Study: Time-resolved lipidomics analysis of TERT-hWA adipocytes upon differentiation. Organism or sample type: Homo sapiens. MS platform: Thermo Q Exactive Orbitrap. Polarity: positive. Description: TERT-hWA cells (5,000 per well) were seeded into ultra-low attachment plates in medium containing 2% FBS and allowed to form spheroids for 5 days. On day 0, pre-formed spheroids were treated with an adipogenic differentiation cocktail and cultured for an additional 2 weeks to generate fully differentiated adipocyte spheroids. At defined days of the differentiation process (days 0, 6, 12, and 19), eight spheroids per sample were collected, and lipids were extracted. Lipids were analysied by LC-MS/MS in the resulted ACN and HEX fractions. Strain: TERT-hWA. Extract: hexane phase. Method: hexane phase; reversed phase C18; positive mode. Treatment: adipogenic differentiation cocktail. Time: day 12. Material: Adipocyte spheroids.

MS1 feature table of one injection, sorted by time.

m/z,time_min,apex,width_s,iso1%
527.4036,5.41,5.6e4,30,-
299.1104,5.41,5.5e4,115,-
606.7877,5.41,4.2e4,81,-
334.8371,5.41,4.1e4,214,-
654.4942,5.41,3.7e4,11,-
495.8339,5.41,3.3e4,89,-
672.7777,5.41,3.0e4,40,-
566.8891,5.46,1.1e5,67,-
552.3531,5.55,3.9e5,13,-
562.3662,5.55,3.9e5,54,-
474.3276,5.55,3.3e5,13,-
866.6060,5.59,4.1e5,11,-
391.0331,5.59,3.2e5,13,-
826.6204,5.59,2.4e5,16,-
440.8695,5.59,2.3e5,21,-
436.3998,5.64,1.9e5,21,-
872.5653,5.64,1.6e5,19,-
420.3682,5.64,1.4e5,48,-
520.4367,5.64,1.2e5,21,-
252.1886,5.64,1.2e5,43,-
310.3105,5.68,1.3e5,8,-
472.4361,5.72,4.0e5,11,-
444.4047,5.72,3.1e5,11,-
458.4203,5.72,2.2e5,11,-
563.3697,5.72,1.8e5,40,-
434.3246,5.72,1.3e5,8,-
320.3162,5.72,9.0e4,293,-
800.5520,5.72,7.2e4,11,-
550.3896,5.77,3.6e5,8,-
430.3894,5.77,2.5e5,11,-
490.3452,5.77,2.0e5,38,-
290.8668,5.77,1.2e5,271,-
400.8280,5.77,1.0e5,489,-
401.3413,5.77,8.6e4,13,-
294.1918,5.77,4.3e4,290,-
303.2897,5.77,4.0e4,24,-
295.2114,5.77,3.1e4,19,-
817.5592,5.81,2.6e5,13,58
567.3214,5.81,1.7e5,35,27
408.2304,5.81,1.4e5,293,-
392.3734,5.81,1.4e5,16,-
290.2846,5.81,6.8e4,293,-
1110.6876,5.81,6.3e4,13,-
278.8934,5.81,6.2e4,123,-
328.3213,5.81,6.0e4,285,-
330.3006,5.81,4.0e4,285,-
414.8683,5.81,3.8e4,38,-
309.2042,5.81,3.7e4,19,-
443.2562,5.86,2.2e5,19,31
384.3472,5.86,7.8e4,48,-
406.3292,5.86,5.0e4,88,-
450.3229,5.86,4.1e4,110,-
362.8533,5.86,4.1e4,94,-
251.0002,5.86,3.7e4,30,-
502.4102,5.86,3.1e4,13,-
478.1785,5.90,1.8e5,32,-
306.8520,5.90,4.9e4,163,-
258.9803,5.90,3.1e4,32,-
368.2350,5.95,3.5e5,11,-
538.1452,5.95,2.3e5,27,51
378.3582,5.95,7.0e4,269,-
483.2913,5.95,4.5e4,22,-
312.2301,5.95,4.1e4,285,-
291.8716,5.95,3.3e4,16,-
462.3582,5.99,1.0e5,22,-
417.3006,5.99,1.0e5,22,-
439.2825,5.99,5.8e4,19,-
480.1756,5.99,4.6e4,27,-
331.3206,5.99,4.5e4,19,-
371.1009,5.99,3.7e4,30,-
354.3366,5.99,2.8e4,14,-
348.3473,6.04,8.9e4,30,-
294.2275,6.04,2.9e4,32,-
497.2586,6.08,2.3e5,38,33
522.3114,6.08,9.9e4,35,-
687.4808,6.08,3.4e4,27,-
572.8456,6.08,3.3e4,30,-
267.1581,6.08,3.1e4,27,-
412.4154,6.08,3.0e4,21,-
560.4233,6.13,3.3e5,56,-
519.3602,6.13,2.2e5,56,33
983.5651,6.13,2.1e5,19,63
546.4075,6.13,1.6e5,56,40
532.3921,6.13,1.4e5,40,-
967.5909,6.13,1.3e5,19,63
364.3577,6.13,1.0e5,21,-
730.2453,6.13,9.5e4,13,52
990.6675,6.13,7.0e4,16,78
392.7955,6.13,3.5e4,22,-
258.1702,6.13,3.2e4,30,-
962.6345,6.17,1.9e5,19,62
372.8822,6.17,6.1e4,165,-
812.6093,6.17,4.5e4,13,-
293.1748,6.22,1.2e5,29,-
899.5931,6.22,1.2e5,21,51
847.5481,6.22,5.2e4,19,-
508.8573,6.22,4.0e4,198,-
350.8224,6.22,3.2e4,35,-
316.2484,6.22,2.7e4,21,-
476.3516,6.26,2.4e5,11,-
441.3300,6.26,9.3e4,27,-
441.2660,6.26,9.1e4,24,-
501.3547,6.26,6.6e4,11,-
348.8255,6.26,4.8e4,269,-
269.0746,6.26,4.6e4,280,-
429.8438,6.26,3.8e4,104,-
419.3454,6.31,1.6e5,24,28
875.5803,6.31,1.5e5,16,56
419.3394,6.31,1.3e5,27,-
275.1643,6.31,1.2e5,24,-
464.4083,6.31,1.2e5,19,-
464.4012,6.31,9.6e4,19,-
656.5103,6.31,8.6e4,27,51
811.6069,6.31,7.1e4,24,-
509.2858,6.31,6.4e4,21,-
854.6512,6.31,6.1e4,13,-
335.2217,6.31,5.9e4,56,-
506.3847,6.31,5.7e4,19,-
294.8660,6.31,4.7e4,131,-
580.3843,6.31,4.6e4,16,-
482.8558,6.31,4.0e4,51,-
492.8843,6.31,3.5e4,78,-
368.4253,6.35,2.2e5,94,32
304.8946,6.35,9.4e4,155,-
578.4217,6.35,7.4e4,11,-
684.5402,6.35,6.3e4,19,-
504.8605,6.35,5.4e4,290,-
640.5364,6.35,4.6e4,16,-
381.3191,6.35,3.1e4,21,-
661.4659,6.39,1.0e5,29,50
318.1913,6.39,4.5e4,280,-
286.2015,6.39,2.9e4,35,-
269.1748,6.39,2.7e4,16,-
324.3263,6.44,1.1e5,11,-
476.3735,6.44,8.5e4,29,-
345.3366,6.44,5.7e4,27,-
596.5102,6.44,5.0e4,21,-
373.0693,6.44,3.2e4,59,-
536.4549,6.44,2.5e4,29,-
431.3166,6.49,7.7e4,27,-
280.2122,6.49,6.5e4,290,-
276.8787,6.49,5.5e4,293,-
495.8343,6.49,5.4e4,288,-
362.3628,6.49,4.8e4,56,-
282.8350,6.49,4.6e4,258,-
291.8718,6.49,3.9e4,40,-
376.3421,6.49,3.2e4,16,-
557.4451,6.49,2.8e4,43,-
590.4336,6.53,3.3e5,11,44
604.4002,6.53,3.3e5,11,-
576.4183,6.53,2.8e5,11,-
472.3185,6.53,2.5e5,11,-
541.2850,6.53,2.2e5,11,-
534.3716,6.53,1.6e5,11,-
632.4311,6.53,1.6e5,11,-
369.2429,6.53,1.1e5,11,-
453.2988,6.53,5.9e4,21,-
334.8372,6.53,5.7e4,244,-
306.2429,6.53,5.5e4,290,-
399.3479,6.53,4.0e4,32,-
358.2508,6.57,2.6e5,483,-
873.6223,6.57,1.7e5,24,63
552.4839,6.57,7.6e4,16,-
604.7908,6.57,5.1e4,290,-
327.3453,6.57,4.2e4,48,-
318.2280,6.57,3.6e4,209,-
407.3339,6.57,3.4e4,48,-
702.5370,6.57,3.0e4,35,-
352.2488,6.57,2.9e4,35,-
634.4473,6.62,3.7e5,11,45
442.3896,6.62,2.3e5,11,-
397.3315,6.62,2.2e5,11,-
606.4153,6.62,1.4e5,11,-
274.2016,6.62,5.7e4,285,-
294.2641,6.62,3.3e4,32,-
429.2615,6.62,3.0e4,43,-
404.3315,6.66,1.9e5,11,-
467.4000,6.66,6.9e4,11,-
407.2840,6.66,5.4e4,206,-
276.2172,6.66,3.4e4,29,-
496.3404,6.71,1.5e5,24,32
845.5908,6.71,1.5e5,27,53
478.4258,6.71,6.3e4,21,-
433.3633,6.71,6.3e4,24,-
357.3838,6.71,6.2e4,11,-
455.3473,6.71,4.6e4,21,-
272.2224,6.71,4.5e4,288,-
359.8592,6.71,4.3e4,280,-
300.2537,6.71,3.3e4,282,-
281.1653,6.71,2.7e4,21,-
887.6381,6.75,2.8e5,21,57
372.0664,6.75,2.3e5,296,-
508.4572,6.75,1.0e5,16,-
448.2914,6.75,7.2e4,288,-
514.8758,6.75,3.3e4,48,-
284.2223,6.75,2.7e4,37,-
326.3420,6.80,1.8e5,59,-
478.3539,6.80,7.6e4,32,-
478.3612,6.80,6.4e4,19,-
433.3008,6.80,6.3e4,24,-
